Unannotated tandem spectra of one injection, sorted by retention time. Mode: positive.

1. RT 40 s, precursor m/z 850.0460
peak_mz	Relative [%]
134.9890	3.7
165.9442	5.7
166.0257	4.0
174.0013	5.4
208.9636	4.1
212.9135	3.9
226.9342	3.9
227.9186	6.9
228.9074	5.9
229.9308	3.8
232.9185	4.5
245.9319	15.8
248.9145	13.2
253.9148	5.0
319.9566	6.5
393.8734	3.8
451.9578	5.0
553.3835	3.9
555.1252	3.8
583.9763	5.6
675.9802	10.4
718.8636	3.8
778.6210	4.8
807.8694	4.1
808.0042	100.0
809.0096	11.6
810.0002	4.0
850.0391	9.1

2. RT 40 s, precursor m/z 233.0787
peak_mz	Relative [%]
84.9593	17.1
86.0956	17.8
116.9657	6.6
118.9955	7.0
119.9736	8.9
124.0053	9.2
125.9867	17.8
128.9839	7.0
130.9665	6.8
131.9739	35.4
142.9931	10.3
144.9587	7.0
161.9715	7.3
162.0113	12.4
162.9773	7.3
163.9939	7.0
177.0433	11.0
179.0081	10.8
181.0473	8.5
183.0177	8.0
189.0262	11.7
190.9668	14.1
193.0028	7.3
205.0183	9.2
206.9601	8.5
208.9586	7.5
231.1748	8.7
233.0794	100.0

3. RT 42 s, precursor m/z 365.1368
peak_mz	Relative [%]
83.0231	6.6
105.0324	10.6
105.0694	4.5
146.9682	5.7
147.0281	4.8
149.0265	4.4
156.9598	3.8
167.9908	4.8
171.0012	5.1
183.0176	3.9
188.0363	5.3
189.0948	3.5
192.0266	5.0
200.1319	7.4
203.0448	5.1
205.1160	5.0
234.7902	3.5
234.9102	4.2
240.1461	5.3
243.0895	4.1
259.9431	3.2
275.9849	5.3
284.9972	4.8
311.1584	3.0
319.1364	5.1
339.2180	5.3
355.2147	3.8
365.1379	100.0

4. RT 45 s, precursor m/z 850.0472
peak_mz	Relative [%]
175.9823	5.0
212.9154	4.4
227.9306	11.9
228.9079	5.5
229.9239	4.4
236.9603	4.2
239.9586	4.4
245.9378	10.8
246.1347	3.8
269.9394	3.8
319.9365	6.0
322.1292	3.9
354.9507	3.8
464.7390	3.8
470.0582	4.1
521.2574	4.0
523.9536	4.2
543.9915	4.3
563.9630	4.3
633.5256	4.4
651.4223	4.0
675.9789	10.8
676.0026	11.0
728.8854	3.8
808.0008	100.0
808.0848	4.0
809.0092	12.4
850.0366	7.8

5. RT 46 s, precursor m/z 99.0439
peak_mz	Relative [%]
79.0173	13.2
99.0443	100.0

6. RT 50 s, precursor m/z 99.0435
peak_mz	Relative [%]
96.6936	4.2
99.0437	100.0

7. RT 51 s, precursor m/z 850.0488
peak_mz	Relative [%]
75.0216	4.2
166.0254	4.9
215.9687	3.1
228.9212	4.3
233.9588	3.1
245.9095	3.5
246.9233	6.0
249.9002	4.3
317.9338	3.9
318.3513	3.1
318.9249	3.1
319.9338	11.1
337.7816	3.5
339.9395	3.5
361.8982	3.5
436.9353	3.3
500.9958	4.5
543.9842	3.3
675.9846	12.7
808.0041	100.0
809.0082	16.8
810.0250	4.2
850.0479	15.8

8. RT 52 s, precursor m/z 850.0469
peak_mz	Relative [%]
164.9612	3.9
227.9257	8.6
228.9168	3.3
235.9801	3.2
245.9334	3.6
248.9193	4.5
283.0098	3.1
299.9277	4.4
339.9383	5.0
348.9704	3.6
404.9545	3.5
520.2621	3.5
563.9650	5.5
655.9844	3.7
666.0051	3.3
675.9833	6.1
694.9953	3.8
808.0010	100.0
809.0034	18.8
810.0067	7.0
850.0564	10.7

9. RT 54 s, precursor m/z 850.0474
peak_mz	Relative [%]
211.9391	4.3
223.0252	4.6
227.9242	9.9
228.9068	7.5
232.9281	9.3
234.9625	4.9
236.9603	4.8
245.9357	12.8
246.9205	7.7
248.9145	6.6
317.9417	4.9
319.9306	6.1
326.8764	5.1
361.0393	4.4
440.0029	5.4
455.4382	4.4
498.4894	4.9
525.8156	5.3
543.9608	8.6
563.9808	7.8
583.9736	4.9
635.9718	5.0
655.9767	7.1
660.4230	4.8
675.9887	24.8
808.0005	100.0
809.0010	26.5
850.0452	16.4

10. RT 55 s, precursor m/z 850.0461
peak_mz	Relative [%]
88.0197	3.6
151.9879	3.7
173.9870	5.5
175.9845	3.8
183.0682	3.4
212.9150	5.9
216.9513	3.4
217.9910	4.3
227.9252	5.8
245.9311	5.1
246.9250	12.7
248.9203	4.0
266.9319	3.3
271.9580	3.3
299.9232	4.8
332.8167	3.3
369.0067	3.5
448.7888	3.3
477.1107	5.2
523.9530	6.2
543.9550	7.4
605.5736	3.6
675.9855	12.0
690.2671	4.4
712.2668	4.2
755.4968	4.3
807.9982	100.0
808.9985	18.2

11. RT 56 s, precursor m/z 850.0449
peak_mz	Relative [%]
175.9880	4.2
185.9483	4.0
227.9246	5.7
228.9144	4.5
245.9346	8.6
248.9184	6.0
299.9309	3.7
808.0021	100.0
809.0028	16.4
850.0510	14.6

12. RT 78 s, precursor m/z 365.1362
peak_mz	Relative [%]
98.0960	61.2
99.0435	75.5
149.0257	65.3
164.1039	83.7
170.9937	79.6
172.9789	59.2
177.0064	61.2
188.9168	57.2
201.0099	79.6
221.0038	65.3
233.0820	71.4
234.0977	42.8
241.9784	49.0
243.0951	69.4
261.0568	55.1
281.1483	71.4
283.0315	59.2
287.0680	53.1
291.1336	59.2
307.1187	44.9
314.9763	79.6
316.9021	100.0
320.9862	73.5
323.2276	57.2
346.1219	71.4
347.1691	65.3
359.2533	73.5
363.2128	63.3

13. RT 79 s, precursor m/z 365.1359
peak_mz	Relative [%]
87.1037	2.7
106.0373	5.8
134.0631	4.0
145.0294	2.8
164.0977	2.8
172.9544	2.7
175.9877	2.9
184.0026	3.5
216.0872	3.5
221.9470	2.7
222.9875	4.3
228.9321	3.0
230.1451	6.7
231.0561	3.4
233.0530	3.6
247.0303	3.4
248.9457	2.7
261.0677	3.6
281.1564	7.7
293.0225	4.2
293.0618	4.0
299.0584	2.7
319.1447	3.5
329.1697	17.0
339.2212	3.0
347.1827	3.9
349.2910	3.2
365.1376	100.0

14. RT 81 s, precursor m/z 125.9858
peak_mz	Relative [%]
82.0592	3.1
84.9593	100.0
102.9675	4.1
109.0283	11.7

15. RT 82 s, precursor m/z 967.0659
peak_mz	Relative [%]
140.0713	7.4
167.9429	6.2
227.9303	5.2
228.9094	7.2
229.9272	7.8
232.9206	12.6
247.9312	9.1
248.9137	13.2
348.3122	6.4
367.9500	6.4
411.9496	6.8
472.2824	6.2
476.8199	6.8
489.0237	6.4
515.8177	12.0
516.2561	6.8
533.4022	5.4
536.9783	6.8
568.3611	6.6
599.9464	5.4
619.8784	5.6
652.8140	6.2
673.0186	6.2
708.8300	6.0
746.3636	7.6
922.0008	100.0
922.9745	8.5
923.0239	13.4

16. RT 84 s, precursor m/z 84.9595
peak_mz	Relative [%]
84.0806	17.9
84.9584	100.0

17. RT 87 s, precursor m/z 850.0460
peak_mz	Relative [%]
125.9916	3.6
155.8972	3.3
164.9601	4.2
210.9270	4.2
227.9269	12.2
228.9055	7.0
234.9637	5.5
245.9401	3.9
246.9228	7.2
274.9593	3.4
299.9253	8.0
335.9431	3.6
359.9434	3.6
388.9777	5.8
391.9522	3.5
407.0278	3.7
431.9451	6.4
481.9610	3.8
523.9521	4.9
543.9624	4.0
561.9323	3.6
624.4966	3.7
665.5367	3.9
675.9755	19.1
808.0029	100.0
808.6513	3.9
809.0037	17.2
850.0510	10.2

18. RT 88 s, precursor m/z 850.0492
peak_mz	Relative [%]
164.9576	6.0
229.9238	3.3
236.9667	3.7
245.9342	5.2
246.9145	3.2
297.9319	7.6
305.0898	3.4
317.9362	4.4
340.1028	3.1
675.9766	6.4
693.9854	3.3
807.9985	100.0
809.0017	18.3
850.0476	10.1

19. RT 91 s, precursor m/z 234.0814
peak_mz	Relative [%]
92.8943	27.4
100.9890	76.2
106.9890	42.9
114.9883	52.4
125.0076	33.3
128.9852	34.5
132.1008	85.7
133.0346	40.5
138.0579	29.8
145.0174	59.5
146.9950	50.0
149.0082	40.5
155.1033	46.4
156.9617	28.6
161.0024	40.5
162.0562	45.2
163.0235	22.6
169.1320	29.8
174.9917	60.7
175.0179	64.3
179.9969	51.2
185.9574	28.6
193.0004	35.7
195.9442	35.7
197.0118	28.6
198.1098	42.9
211.0145	36.9
234.0795	100.0

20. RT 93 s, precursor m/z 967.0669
peak_mz	Relative [%]
121.0856	5.6
146.0227	6.6
183.0614	5.0
192.9180	6.1
234.9169	4.3
236.9652	4.3
238.9414	6.3
256.8703	5.6
351.9589	6.4
354.9208	4.0
407.0514	6.1
411.9422	5.9
442.9806	4.3
525.9987	6.4
576.0623	5.0
628.3041	7.9
647.8035	6.1
666.3979	5.8
677.9735	7.5
706.1423	5.9
725.5732	4.5
789.9872	11.1
813.7633	4.8
866.7285	5.1
922.0027	100.0
923.0167	15.4
924.0167	4.2
943.9516	5.1

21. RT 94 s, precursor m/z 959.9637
peak_mz	Relative [%]
229.8967	17.2
229.9277	39.5
246.9230	12.6
257.9653	12.1
259.9463	14.9
339.9702	14.4
384.9453	14.0
407.9158	13.0
413.9328	12.6
426.0284	10.7
437.9440	14.9
448.0145	17.7
451.9516	13.0
457.9897	14.9
465.8232	14.9
479.6788	19.5
499.9273	16.3
607.7241	13.5
656.1287	22.3
686.3324	12.1
784.1599	20.0
789.6448	14.9
825.8831	18.1
825.9908	14.9
827.9352	13.0
922.0047	18.1
955.9453	13.0
957.9816	100.0

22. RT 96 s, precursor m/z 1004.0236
peak_mz	Relative [%]
84.0790	13.8
84.9606	14.6
86.0930	15.3
227.9612	16.4
229.9242	16.4
240.9659	17.1
249.8993	8.4
264.2194	8.4
276.0164	13.8
380.8472	18.5
422.9040	14.6
443.9906	12.4
465.5218	13.8
470.8695	10.5
544.3798	13.1
610.9332	9.5
619.9611	13.8
677.9922	13.5
679.0646	9.8
724.7016	10.2
779.8837	8.7
878.9160	11.3
891.0623	8.4
922.0372	9.5
943.8282	8.4
943.9908	100.0
944.9940	11.3
952.6503	11.6

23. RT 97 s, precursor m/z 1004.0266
peak_mz	Relative [%]
84.0815	30.4
84.9607	11.9
175.9858	13.6
192.8954	10.5
210.8637	10.8
227.9605	14.0
238.9536	11.2
242.8009	12.2
269.8108	15.0
325.0992	9.8
328.7978	16.4
338.1097	9.8
350.0298	12.9
386.3434	14.0
386.8743	10.1
388.9365	13.3
399.0360	18.9
453.9501	11.2
561.2380	10.1
657.9279	12.6
691.9439	11.5
694.5417	11.2
788.6257	14.7
838.0079	10.5
922.0243	15.0
923.0061	11.5
943.9879	100.0
944.9885	28.7

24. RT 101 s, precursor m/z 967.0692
peak_mz	Relative [%]
155.9110	11.9
212.9150	9.1
232.9203	10.2
268.9272	10.8
277.9299	7.7
299.9676	8.8
321.9283	13.8
372.0095	10.2
406.0149	8.0
421.3729	11.0
434.9107	11.0
453.9513	10.2
460.9427	10.5
503.1016	7.7
528.8871	9.4
535.8268	9.9
560.9709	9.4
566.9628	11.0
664.9080	9.4
678.0033	9.1
678.9923	9.1
740.9557	10.5
898.7988	8.8
922.0087	100.0
922.9698	11.6
923.0203	18.5
924.0041	8.3
950.9842	11.3

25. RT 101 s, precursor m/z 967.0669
peak_mz	Relative [%]
105.9598	13.6
115.0341	7.4
167.9349	9.7
185.9493	7.2
210.8869	7.6
217.0059	7.0
229.9455	11.1
230.9178	6.8
232.9631	7.0
235.9758	7.4
246.9154	6.8
252.8985	6.8
269.9405	7.2
311.9472	8.0
321.9256	10.3
337.9540	9.3
403.1309	8.2
411.9361	6.8
431.9430	11.1
536.7008	7.0
543.9697	7.4
583.6010	7.8
687.4618	7.0
695.8392	11.5
789.9870	19.2
922.0059	100.0
922.9864	13.6
924.0275	10.1

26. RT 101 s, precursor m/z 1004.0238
peak_mz	Relative [%]
110.9739	8.5
139.0307	7.8
173.9867	7.8
293.8279	11.7
332.8884	5.8
342.9097	8.3
345.7753	6.8
397.8763	11.7
443.8901	7.8
493.9924	9.5
510.5036	9.2
523.9532	5.8
678.9580	8.0
700.0007	9.7
740.8762	6.6
743.8088	9.2
781.9615	9.0
788.3875	10.2
802.3052	6.8
819.7797	7.5
838.8336	9.7
895.2948	10.9
895.6555	7.8
920.6664	6.3
922.0075	10.7
923.0109	6.6
943.9890	100.0
944.9869	9.5

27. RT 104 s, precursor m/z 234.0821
peak_mz	Relative [%]
84.9603	100.0
86.0968	42.6
100.9314	74.1
102.9673	70.4
105.0327	83.3
106.9771	51.8
114.9418	48.2
116.9741	46.3
117.0605	63.0
131.0019	72.3
132.0939	59.3
132.8987	51.8
145.9666	63.0
147.0012	61.1
150.9500	51.8
151.1010	77.8
162.9961	40.7
173.0096	61.1
177.0050	50.0
183.0203	85.2
186.9933	48.2
197.9427	77.8
205.0432	48.2
206.0351	100.0
209.0471	83.3
211.0177	66.7
216.0525	59.3
217.1943	63.0

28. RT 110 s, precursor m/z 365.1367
peak_mz	Relative [%]
99.1095	2.8
132.1014	3.6
145.0840	3.5
152.9651	3.9
164.9115	3.4
170.0836	2.9
174.0495	3.3
176.0220	2.7
199.0111	3.5
210.1169	3.4
225.0807	3.1
233.0769	2.7
235.0206	4.7
244.1065	3.1
273.0080	3.5
276.0364	3.3
277.0555	3.2
281.1516	12.2
282.0144	3.9
282.1370	3.2
283.1654	4.4
337.1996	3.8
347.1705	4.0
349.1888	4.4
354.9268	3.5
357.2379	3.1
363.2202	3.4
365.1370	100.0

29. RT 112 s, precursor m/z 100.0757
peak_mz	Relative [%]
88.0230	13.0
100.0759	100.0

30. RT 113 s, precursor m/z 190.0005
peak_mz	Relative [%]
84.9592	100.0
86.8937	6.3
99.0433	8.3
102.9698	10.7
103.0374	7.6
105.0327	11.6
108.9867	8.8
109.1053	7.9
110.1089	12.0
118.9712	7.4
125.0966	7.6
125.9857	11.4
130.9413	7.4
131.0840	6.6
131.9298	6.6
137.0637	8.7
143.9957	12.0
144.9624	14.7
145.0184	7.9
146.0298	8.5
147.9501	6.8
150.0123	10.9
162.0038	5.7
163.0276	14.0
165.0682	6.4
172.1309	7.0
172.9758	9.0
181.0375	21.2

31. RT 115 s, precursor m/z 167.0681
peak_mz	Relative [%]
84.9591	100.0
87.9995	10.3
88.9530	8.0
97.0616	8.5
102.9718	8.0
105.0299	15.8
108.0453	10.1
120.0788	13.2
125.9870	14.7
126.0505	8.5
139.0363	5.7
139.9992	12.9
143.9989	13.4
147.9928	6.5
148.9763	6.7
150.9908	8.5
167.0670	17.1

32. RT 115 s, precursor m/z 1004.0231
peak_mz	Relative [%]
84.0786	8.6
88.0740	8.1
206.9775	8.1
229.1076	7.4
346.9557	8.6
387.0374	8.1
399.9679	7.9
423.4243	7.2
442.9235	5.6
457.2177	7.0
494.0082	7.0
509.9037	7.0
567.8448	6.5
583.9887	6.7
611.7782	8.1
628.9644	5.1
648.2446	7.4
671.5253	7.4
678.0089	5.6
792.6734	6.5
792.9738	5.3
794.8694	5.3
826.7324	7.0
881.8106	7.0
936.8497	5.6
943.9046	7.9
943.9974	100.0
944.9884	22.5

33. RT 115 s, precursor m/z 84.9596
peak_mz	Relative [%]
84.0830	19.2
84.1203	3.8
84.9596	100.0

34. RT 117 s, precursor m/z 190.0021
peak_mz	Relative [%]
84.9591	100.0
88.9514	8.7
100.9707	6.5
106.9760	10.8
113.0620	10.8
121.0826	5.6
121.9637	4.0
130.0827	13.9
130.9655	10.5
133.9500	9.0
138.9637	10.5
145.0172	18.3
147.9774	10.2
149.0080	8.7
152.1963	12.4
162.0083	22.3
162.9708	11.5
166.9831	8.7
181.0356	18.0
187.0333	13.6

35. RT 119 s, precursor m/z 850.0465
peak_mz	Relative [%]
134.9370	3.2
175.9873	4.7
215.9603	3.4
223.9383	3.4
226.9328	4.5
227.9283	7.0
228.9203	3.6
230.9296	3.8
234.9647	3.6
245.9329	6.7
258.9622	3.2
299.9214	3.4
317.9350	5.7
325.0274	3.7
473.9399	3.2
543.9570	3.2
563.9576	8.6
583.9555	3.6
630.9448	3.7
655.9750	3.4
675.9814	16.7
676.9854	3.4
693.9752	4.5
695.9866	4.8
808.0028	100.0
809.0082	20.6
810.0151	3.6
850.0562	8.8

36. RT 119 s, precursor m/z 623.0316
peak_mz	Relative [%]
122.9940	28.1
167.9370	29.9
210.9172	30.7
212.9171	64.1
226.9749	31.2
227.9283	93.9
227.9618	28.6
228.9102	74.0
229.9230	51.1
243.9410	27.7
245.9335	95.3
247.9337	41.1
248.9161	39.0
250.9117	42.4
267.9423	61.5
269.9375	75.3
287.9434	33.3
290.9273	74.0
311.9424	42.8
331.9496	37.7
349.9606	43.7
351.9612	36.8
393.9679	85.3
475.9842	36.4
477.9933	29.4
540.0120	58.9
558.0345	34.6
623.0348	100.0

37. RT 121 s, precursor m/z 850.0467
peak_mz	Relative [%]
161.0341	3.4
165.9440	3.2
183.9560	3.3
185.9405	3.3
192.9816	3.3
203.0666	4.3
215.9609	3.0
225.9326	7.8
232.9229	3.6
235.9595	3.3
276.9763	3.9
295.9346	3.1
319.9273	4.9
348.9742	5.7
359.9335	4.7
411.9251	4.5
416.4748	3.3
431.3660	3.2
431.9438	6.3
543.9542	6.5
544.9481	3.2
563.9644	4.1
583.9990	4.3
658.2763	3.1
675.9786	15.0
807.9043	7.2
808.0012	100.0
809.0068	24.8

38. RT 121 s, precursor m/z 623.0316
peak_mz	Relative [%]
103.9910	13.2
125.9921	12.0
149.0543	16.3
149.9529	11.2
201.9590	10.9
204.9732	22.9
205.9215	19.3
210.9187	16.5
225.9335	14.2
227.9205	17.3
231.9126	11.2
245.9361	66.9
246.9152	43.5
247.9341	26.2
248.9207	15.5
267.9391	17.0
289.9409	23.4
331.9511	14.2
338.1068	13.5
351.9607	13.2
393.9717	37.9
394.9602	12.7
411.9827	19.9
413.9782	21.6
475.9957	14.0
478.0016	21.9
540.0087	13.7
623.0352	100.0

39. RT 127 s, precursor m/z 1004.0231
peak_mz	Relative [%]
80.9483	8.5
84.0798	27.9
85.0839	12.9
86.0977	7.6
88.0740	11.1
227.9371	9.4
300.9312	7.9
321.9294	11.1
395.4549	13.5
399.1084	11.7
442.8427	12.3
485.1990	9.1
495.3888	12.0
496.9688	8.2
600.5969	10.6
650.8289	7.6
677.9777	12.3
720.0018	14.7
734.8162	12.0
757.5508	14.1
767.3369	9.1
777.8429	9.7
783.0943	10.0
789.3578	14.1
943.9931	100.0
944.9747	19.7
945.0205	15.2
994.5943	9.1

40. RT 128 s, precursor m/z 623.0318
peak_mz	Relative [%]
125.9893	24.9
149.9496	18.1
164.9593	19.3
186.9628	18.7
188.9531	20.2
204.9784	26.9
210.9155	26.6
212.9130	30.4
225.9288	40.3
226.9739	19.0
227.9259	20.2
243.9396	24.6
245.9414	68.4
247.9328	29.8
267.9409	19.9
269.9395	37.7
274.9334	16.7
289.9468	63.2
290.0007	21.9
331.9611	24.0
351.9599	25.1
371.9656	17.5
393.9738	28.1
455.9879	25.7
475.9889	29.8
540.0031	69.3
558.0098	32.5
623.0334	100.0

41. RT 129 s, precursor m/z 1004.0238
peak_mz	Relative [%]
80.9465	8.2
84.0833	9.6
84.9578	27.9
208.9538	7.5
229.9254	5.9
248.9167	5.3
259.9240	7.8
266.9531	5.3
317.9387	6.9
320.9330	8.2
321.9267	9.4
329.9274	6.0
387.9852	5.9
395.0509	6.2
488.9096	6.8
490.9452	6.2
490.9735	6.0
505.9550	7.8
548.4192	5.9
560.0591	5.9
564.8933	5.7
770.3907	6.8
789.9865	11.7
902.0118	7.7
903.0118	9.3
915.8356	5.5
943.9927	100.0
945.0209	6.0

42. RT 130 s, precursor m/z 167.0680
peak_mz	Relative [%]
80.9916	7.1
84.9597	100.0
86.9556	5.6
87.9661	5.4
88.9544	8.8
97.0632	5.8
100.9896	4.9
105.0284	19.5
107.0881	8.3
120.0786	7.3
125.0613	8.1
125.0925	5.8
125.9864	13.5
137.0835	7.7
141.0479	6.6
150.9973	7.3
167.0662	5.6

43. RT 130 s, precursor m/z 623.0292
peak_mz	Relative [%]
168.9730	15.5
183.9482	21.1
204.9710	20.6
212.9122	36.1
225.9371	17.7
229.9199	37.8
243.9415	26.4
245.9378	42.8
246.9194	16.9
247.9354	14.5
248.9128	14.5
250.9181	21.5
268.9329	15.3
269.9387	31.5
270.9311	23.5
270.9881	13.3
274.9295	13.8
289.9457	15.3
331.9539	23.5
393.9664	21.5
415.9713	21.3
433.9899	14.5
435.9764	14.3
455.9803	18.9
475.9941	27.1
477.9893	29.5
540.0039	39.5
623.0379	100.0

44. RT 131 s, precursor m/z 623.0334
peak_mz	Relative [%]
125.9911	32.7
182.9750	24.5
186.9594	24.2
225.9297	54.3
227.9275	82.9
228.9085	24.5
243.9431	49.1
244.9237	24.9
245.9360	47.6
246.9192	29.4
247.9329	60.2
248.9163	42.0
265.9422	27.5
269.9341	36.4
274.9336	39.8
286.9392	21.6
289.9467	56.9
311.9489	30.5
331.9482	28.6
349.9672	27.1
393.9759	100.0
415.9697	23.8
455.9879	30.1
475.9962	52.4
477.9881	46.5
540.0145	63.2
558.0010	30.9
623.0348	79.2

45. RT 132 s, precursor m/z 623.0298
peak_mz	Relative [%]
125.9928	18.7
165.9422	21.8
182.9679	28.5
210.9159	22.4
212.9165	21.8
225.9281	29.1
226.9162	24.9
227.9278	33.0
228.9118	18.2
229.9221	28.8
232.9205	15.9
242.9287	19.8
243.9433	38.0
244.9298	31.6
245.9389	90.8
246.9255	15.9
248.9159	16.8
254.9234	22.6
269.9377	21.2
274.9355	25.4
288.9247	16.8
289.9470	23.2
311.9406	29.3
475.9895	28.5
477.9971	20.4
539.9962	22.6
558.0129	32.7
623.0334	100.0

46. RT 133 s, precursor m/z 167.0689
peak_mz	Relative [%]
84.9590	100.0
88.9524	6.5
102.9702	8.4
105.0335	12.9
130.9658	4.5
132.9045	9.4
133.0520	7.3
139.0354	3.3
140.0705	8.4
141.0227	10.2
143.9943	3.5
148.0757	3.5
150.0885	6.5
152.0431	8.8
167.0702	4.7

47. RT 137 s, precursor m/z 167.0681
peak_mz	Relative [%]
75.9504	9.5
82.0641	8.1
84.9603	100.0
88.9514	9.5
91.0568	7.3
95.0864	6.5
99.0029	6.2
102.9699	17.9
104.9871	9.8
107.0495	17.9
125.9890	8.7
143.9954	16.8
149.0071	7.6
163.0207	6.0

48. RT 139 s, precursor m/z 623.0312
peak_mz	Relative [%]
122.0030	18.9
125.9914	22.7
185.9469	40.9
186.9624	19.6
204.9767	21.7
225.9297	29.2
227.9258	24.1
232.9218	29.9
243.9406	39.2
244.9247	20.3
245.9333	41.9
246.9217	36.1
247.9319	24.7
248.9145	25.4
254.9349	25.4
289.9436	53.6
290.9268	34.0
331.9441	19.9
332.9374	24.1
337.1120	25.1
353.9536	20.6
393.9716	28.9
475.9978	40.6
477.9933	69.4
522.9632	20.3
540.0145	21.0
558.0163	24.1
623.0353	100.0

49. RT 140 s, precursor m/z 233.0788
peak_mz	Relative [%]
84.9586	63.5
98.9890	9.1
100.9903	18.2
102.9689	7.2
105.0189	7.8
116.9583	7.0
125.9884	5.9
128.9839	8.9
143.9955	16.4
145.0193	11.8
149.9397	9.1
161.0114	8.9
162.9664	5.6
163.0127	6.7
174.9936	5.6
183.0163	7.0
185.9917	7.5
208.9185	4.8
214.9942	7.5
233.0804	100.0

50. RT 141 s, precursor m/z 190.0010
peak_mz	Relative [%]
84.9595	100.0
112.9578	13.3
124.9981	9.5
125.9841	14.6
129.0537	9.8
131.0673	12.1
145.0146	10.5
146.0302	16.5
150.9643	12.1
153.0532	15.9
158.0072	16.5
162.0133	7.0
163.0312	8.9
166.9577	10.2
167.0051	9.2
171.0284	7.3
175.9866	3.8
180.9786	9.2
181.0148	10.5
185.0292	9.5

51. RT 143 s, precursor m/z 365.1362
peak_mz	Relative [%]
82.0636	10.5
84.9619	11.4
85.0268	7.1
113.0463	6.3
130.9304	10.9
132.0986	7.8
146.9367	3.2
155.9763	10.5
162.8158	9.2
163.0955	3.4
182.8775	10.7
193.0760	8.0
200.8620	7.1
203.0242	9.7
219.1343	5.6
239.0918	7.3
274.0232	9.0
276.0818	7.8
279.0668	6.3
281.1439	16.5
291.0780	5.1
303.0154	5.1
310.9867	11.4
319.9279	9.0
329.1808	8.0
337.1964	6.6
365.1378	100.0

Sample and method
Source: Homo sapiens
Mass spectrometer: maXis
Sample: clinical group: vaginal birth; material: stool; treatment: antibiotic use within <1 month; extract: 90% EtOH
Data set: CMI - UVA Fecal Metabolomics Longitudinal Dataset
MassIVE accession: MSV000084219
